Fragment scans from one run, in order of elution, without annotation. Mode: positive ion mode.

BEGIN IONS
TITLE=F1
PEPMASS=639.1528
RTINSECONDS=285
622.309 100
621.308 22
566.248 54
565.246 17
510.186 45
509.183 30
454.125 14
453.122 12
336.180 12
335.177 11
END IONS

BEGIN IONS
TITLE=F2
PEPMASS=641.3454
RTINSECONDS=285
641.345 15
624.319 100
622.312 29
568.254 9
566.249 11
512.192 9
510.188 43
509.184 16
454.125 16
453.122 9
END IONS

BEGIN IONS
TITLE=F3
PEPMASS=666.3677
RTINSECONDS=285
666.366 100
624.318 12
621.309 83
568.257 2
565.246 6
512.193 2
511.190 1
509.184 8
453.121 2
335.176 2
END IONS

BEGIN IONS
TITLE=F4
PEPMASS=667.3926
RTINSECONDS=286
622.312 100
621.308 88
566.250 7
565.246 8
510.186 9
509.181 14
453.121 3
433.153 4
335.175 3
279.113 2
END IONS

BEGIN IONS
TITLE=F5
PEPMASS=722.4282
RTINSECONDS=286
722.427 100
667.369 45
666.365 6
622.312 45
621.309 73
566.251 3
565.246 4
510.188 4
509.185 6
102.128 21
END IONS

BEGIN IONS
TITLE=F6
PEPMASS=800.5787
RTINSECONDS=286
800.575 63
782.564 100
722.427 6
621.308 4
184.073 20
END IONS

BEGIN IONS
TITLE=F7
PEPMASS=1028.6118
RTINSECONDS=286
1028.610 6
800.575 36
782.566 100
681.362 1
638.335 26
621.309 63
565.245 4
509.182 2
391.284 2
184.073 23
END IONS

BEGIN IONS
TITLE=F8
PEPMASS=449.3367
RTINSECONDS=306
449.336 15
436.339 40
413.264 100
391.283 64
354.371 34
301.139 11
279.158 14
167.033 20
149.023 93
59.063 89
END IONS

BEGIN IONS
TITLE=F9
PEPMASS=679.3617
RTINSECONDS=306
679.360 100
621.307 47
565.247 8
509.186 9
485.357 60
478.384 9
458.419 38
413.265 16
391.284 10
59.063 31
END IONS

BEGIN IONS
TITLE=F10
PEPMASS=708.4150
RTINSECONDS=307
708.411 41
679.360 100
621.306 40
565.247 9
509.179 7
485.359 44
458.420 22
413.264 16
391.284 7
88.114 14
END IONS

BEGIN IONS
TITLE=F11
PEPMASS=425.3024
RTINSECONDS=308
425.308 27
408.384 13
408.337 26
369.246 100
313.190 12
313.173 69
205.156 28
57.071 52
END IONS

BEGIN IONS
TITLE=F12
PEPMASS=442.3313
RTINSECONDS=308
442.336 23
425.363 6
425.336 11
425.301 100
369.245 48
313.179 40
257.115 22
255.143 6
149.094 9
57.073 17
END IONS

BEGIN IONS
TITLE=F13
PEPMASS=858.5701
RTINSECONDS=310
858.573 100
826.589 2
800.573 6
799.512 3
782.565 2
717.549 33
717.497 2
675.539 79
184.072 17
59.062 4
END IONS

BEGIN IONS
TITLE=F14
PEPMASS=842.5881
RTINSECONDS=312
842.586 94
832.583 100
820.541 61
810.596 19
792.586 18
773.506 19
761.471 13
649.513 10
637.480 7
184.072 20
END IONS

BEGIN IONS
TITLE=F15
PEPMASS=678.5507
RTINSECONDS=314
678.548 100
461.398 6
429.372 3
352.356 25
350.340 9
187.080 3
186.077 17
185.075 19
184.072 43
124.999 1
END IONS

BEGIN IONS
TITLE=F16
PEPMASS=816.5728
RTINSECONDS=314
816.573 100
798.578 5
756.552 12
722.522 15
722.430 2
678.549 42
352.356 5
186.076 2
185.075 2
184.072 33
END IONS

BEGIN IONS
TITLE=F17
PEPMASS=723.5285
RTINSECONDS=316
723.533 100
664.455 11
540.470 19
415.355 28
415.272 13
383.327 46
205.121 6
191.104 5
177.089 8
151.074 27
END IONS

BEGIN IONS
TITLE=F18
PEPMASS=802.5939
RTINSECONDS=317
802.593 68
784.582 100
766.571 3
184.073 19
END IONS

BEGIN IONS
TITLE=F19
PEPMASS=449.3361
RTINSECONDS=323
449.340 19
436.344 26
391.282 17
352.357 76
279.163 6
209.080 2
191.073 2
167.034 8
149.023 46
59.063 100
END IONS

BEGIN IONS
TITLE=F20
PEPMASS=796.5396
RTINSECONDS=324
796.547 86
778.580 8
758.565 100
698.522 5
613.475 3
449.338 3
436.340 5
391.283 4
352.357 19
184.073 46
END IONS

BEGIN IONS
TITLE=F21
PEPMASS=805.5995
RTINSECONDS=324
796.546 100
787.590 29
778.567 13
758.565 73
737.473 4
723.540 8
436.343 4
391.284 3
352.357 9
184.073 33
END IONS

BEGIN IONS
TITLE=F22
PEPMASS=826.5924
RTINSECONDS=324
826.592 74
808.583 100
805.577 6
796.545 6
787.591 4
758.564 4
184.073 21
END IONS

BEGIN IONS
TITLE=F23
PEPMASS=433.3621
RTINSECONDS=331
433.359 16
429.371 100
366.371 3
219.137 2
205.121 3
191.107 3
177.090 3
167.068 2
165.090 16
163.111 4
END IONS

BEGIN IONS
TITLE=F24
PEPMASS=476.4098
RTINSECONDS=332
476.409 8
453.389 3
453.332 54
433.359 10
431.350 100
429.371 23
413.339 3
187.036 11
167.069 14
151.075 3
END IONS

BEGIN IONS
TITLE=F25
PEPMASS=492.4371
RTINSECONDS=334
475.298 6
469.364 100
469.327 33
447.347 21
436.339 9
429.377 12
413.264 47
391.280 12
383.330 14
149.023 19
END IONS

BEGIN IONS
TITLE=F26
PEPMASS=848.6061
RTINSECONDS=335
830.591 2
826.592 75
810.595 9
808.583 100
792.587 6
789.502 30
689.557 9
665.509 15
506.492 2
184.073 20
END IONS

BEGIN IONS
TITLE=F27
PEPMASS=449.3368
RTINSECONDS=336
431.350 100
391.283 16
279.157 5
221.118 4
207.100 5
167.070 24
167.032 4
151.076 7
149.022 23
59.062 27
END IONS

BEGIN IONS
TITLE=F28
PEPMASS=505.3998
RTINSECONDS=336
449.328 6
431.352 100
413.338 5
391.286 13
221.118 5
207.099 5
167.071 17
151.075 5
149.023 10
59.063 14
END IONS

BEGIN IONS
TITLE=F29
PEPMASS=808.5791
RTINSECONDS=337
808.580 42
801.552 98
790.572 8
784.523 14
776.567 2
728.462 2
723.537 2
219.174 100
203.142 3
184.073 12
END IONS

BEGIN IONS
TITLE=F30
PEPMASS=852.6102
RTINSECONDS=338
852.604 100
834.598 68
808.577 72
808.506 17
801.550 54
790.571 13
784.521 6
749.512 2
219.174 10
184.073 30
END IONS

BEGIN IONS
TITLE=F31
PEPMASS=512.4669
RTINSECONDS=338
512.463 100
478.384 30
133.081 4
85.029 7
END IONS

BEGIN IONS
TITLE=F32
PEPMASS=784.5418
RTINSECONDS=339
778.534 100
778.223 4
774.558 53
767.542 2
766.570 17
754.531 52
727.566 24
512.469 1
219.173 7
184.073 38
END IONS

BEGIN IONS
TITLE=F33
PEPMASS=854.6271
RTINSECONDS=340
854.620 39
837.544 3
836.608 23
834.593 42
829.581 100
816.585 8
811.598 12
775.521 5
577.517 21
184.073 12
END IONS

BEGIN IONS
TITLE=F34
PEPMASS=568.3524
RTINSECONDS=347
558.447 11
558.427 7
551.324 100
540.436 14
495.261 35
439.199 53
383.145 13
369.354 21
369.346 9
161.131 9
END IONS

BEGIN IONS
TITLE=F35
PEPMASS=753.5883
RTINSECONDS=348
715.570 100
704.570 51
704.523 27
694.445 26
693.443 89
689.555 68
570.456 24
569.451 73
547.468 22
184.074 23
END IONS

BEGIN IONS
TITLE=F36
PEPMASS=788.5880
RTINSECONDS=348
753.520 91
752.517 100
730.535 46
715.572 20
694.445 13
693.446 18
689.556 12
570.454 10
569.451 15
184.072 21
END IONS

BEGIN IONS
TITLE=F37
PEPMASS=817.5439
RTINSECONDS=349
817.544 28
801.549 65
784.521 11
744.452 4
730.534 5
728.456 1
219.174 100
203.142 2
184.072 3
179.105 4
END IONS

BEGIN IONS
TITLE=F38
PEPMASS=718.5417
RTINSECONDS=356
718.533 100
716.258 1
700.570 4
594.483 69
592.583 1
556.521 2
538.516 1
185.075 2
184.072 48
125.000 1
END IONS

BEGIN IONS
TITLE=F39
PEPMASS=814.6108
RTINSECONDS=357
814.609 45
812.610 53
796.610 16
794.600 45
756.550 100
754.536 2
718.584 2
718.532 7
627.531 6
184.072 30
END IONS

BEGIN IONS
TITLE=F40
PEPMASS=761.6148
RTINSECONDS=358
761.607 21
707.582 28
703.571 100
701.554 9
685.561 1
186.076 2
185.076 2
184.072 37
END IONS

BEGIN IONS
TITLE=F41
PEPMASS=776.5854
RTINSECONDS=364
776.577 98
756.551 100
184.073 67
END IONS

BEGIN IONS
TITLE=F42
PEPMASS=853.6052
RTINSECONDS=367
853.613 22
835.603 10
804.550 100
745.476 22
621.481 24
599.501 4
184.073 5
END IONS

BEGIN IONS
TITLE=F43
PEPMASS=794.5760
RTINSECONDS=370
794.565 100
792.024 1
784.569 1
783.567 1
782.564 1
776.553 2
735.432 1
729.586 33
369.348 1
184.072 28
END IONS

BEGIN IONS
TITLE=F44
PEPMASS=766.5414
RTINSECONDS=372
766.535 100
707.456 10
698.493 10
681.467 22
583.466 8
581.537 6
580.534 2
561.484 2
369.350 2
184.072 4
END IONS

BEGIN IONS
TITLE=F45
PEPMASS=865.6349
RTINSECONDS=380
865.636 6
847.638 3
828.548 63
808.578 100
807.567 9
782.565 7
770.566 2
769.475 10
645.481 9
184.072 10
END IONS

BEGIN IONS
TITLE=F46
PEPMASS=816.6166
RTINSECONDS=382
816.612 11
782.565 59
758.565 43
526.328 1
496.335 2
478.331 1
184.073 100
125.000 3
END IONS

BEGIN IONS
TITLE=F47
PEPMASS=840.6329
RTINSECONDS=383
840.628 12
822.630 3
816.615 23
784.581 1
782.568 66
758.567 100
526.326 1
184.072 36
END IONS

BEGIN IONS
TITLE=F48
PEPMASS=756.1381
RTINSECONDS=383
720.552 100
719.581 1
186.077 4
185.075 5
184.072 71
125.001 1
END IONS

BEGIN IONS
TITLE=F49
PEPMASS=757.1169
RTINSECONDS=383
755.603 1
754.550 1
720.552 100
579.530 1
186.090 1
186.077 2
185.075 4
184.072 78
125.000 1
END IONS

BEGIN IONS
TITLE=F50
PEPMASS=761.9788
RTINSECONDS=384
759.138 2
187.080 2
186.077 22
185.076 35
184.073 100
124.999 3
END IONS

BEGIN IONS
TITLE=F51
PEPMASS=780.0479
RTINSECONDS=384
762.577 4
761.574 100
760.570 19
759.568 32
758.566 28
721.472 16
597.484 11
575.501 5
502.327 4
184.072 29
END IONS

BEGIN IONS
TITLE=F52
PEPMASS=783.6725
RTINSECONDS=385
781.059 10
780.548 6
778.042 1
777.540 3
761.576 2
759.569 2
758.560 2
185.075 28
184.073 100
124.999 4
END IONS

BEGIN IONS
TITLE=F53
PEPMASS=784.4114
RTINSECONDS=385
782.062 4
186.077 5
185.076 17
184.073 100
124.999 2
END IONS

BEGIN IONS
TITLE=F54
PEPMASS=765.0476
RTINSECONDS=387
762.576 100
761.569 2
624.502 5
623.504 7
580.534 14
579.531 22
187.079 1
186.077 4
185.076 4
184.072 10
END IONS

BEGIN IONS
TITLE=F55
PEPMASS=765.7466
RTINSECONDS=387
763.580 47
762.574 81
758.559 3
624.502 28
623.499 10
580.534 100
579.530 41
576.499 2
185.075 2
184.071 12
END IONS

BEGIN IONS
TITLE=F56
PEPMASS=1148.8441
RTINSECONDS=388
782.564 29
781.549 43
780.548 62
765.545 66
762.579 28
759.569 26
758.565 100
624.503 18
580.535 61
579.532 18
END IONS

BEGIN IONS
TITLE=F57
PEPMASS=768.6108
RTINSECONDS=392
761.575 10
760.570 28
759.567 29
758.564 54
627.522 13
579.531 36
369.349 5
185.075 4
184.072 100
124.999 4
END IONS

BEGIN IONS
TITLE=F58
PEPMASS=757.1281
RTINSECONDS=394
755.140 4
502.330 1
369.358 1
185.076 11
184.072 100
125.001 7
END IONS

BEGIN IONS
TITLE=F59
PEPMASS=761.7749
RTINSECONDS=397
759.143 3
746.567 100
186.077 18
185.076 26
184.073 91
END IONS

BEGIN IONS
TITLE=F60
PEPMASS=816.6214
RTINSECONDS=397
808.581 3
790.573 86
761.576 9
758.567 100
649.516 1
184.072 39
END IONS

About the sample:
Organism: Homo sapiens
Study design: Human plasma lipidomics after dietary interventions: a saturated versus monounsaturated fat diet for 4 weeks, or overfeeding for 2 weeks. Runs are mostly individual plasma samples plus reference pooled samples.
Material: plasma
Dataset: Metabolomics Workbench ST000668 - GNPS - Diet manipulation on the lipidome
